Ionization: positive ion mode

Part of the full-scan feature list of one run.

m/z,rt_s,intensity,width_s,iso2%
587.517,907,4.3e1,5,-
703.507,907,4.2e1,5,-
475.382,907,4.1e1,3,-
780.495,907,4.0e1,6,-
795.502,907,3.5e1,6,-
649.621,907,3.4e1,8,-
572.459,908,1.4e2,10,-
556.449,908,1.0e2,7,-
516.443,908,9.9e1,30,-
622.616,908,8.9e1,4,-
584.460,908,7.6e1,6,-
624.619,908,6.2e1,7,-
607.576,908,5.3e1,9,-
460.376,908,4.4e1,7,-
568.457,908,4.1e1,5,-
801.457,908,3.5e1,4,-
533.465,908,7.9e1,6,-
568.558,908,7.2e1,7,-
575.508,908,6.8e1,18,-
678.186,908,6.3e1,9,-
436.370,908,6.0e1,5,-
630.569,908,6.0e1,10,-
422.366,908,5.6e1,11,-
559.488,908,5.6e1,6,-
474.396,908,4.9e1,4,-
638.627,908,4.1e1,8,-
434.354,908,4.1e1,3,-
453.767,908,4.0e1,4,-
704.510,908,3.3e1,7,-
495.452,909,1.1e2,3,-
588.525,909,8.0e1,5,-
602.548,909,7.9e1,6,-
563.519,909,7.2e1,5,-
529.411,909,6.8e1,5,-
616.563,909,6.3e1,12,-
623.610,909,5.9e1,11,-
313.254,909,3.8e1,5,-
586.507,909,8.3e1,5,-
551.516,909,7.0e1,9,-
581.562,909,6.3e1,7,-
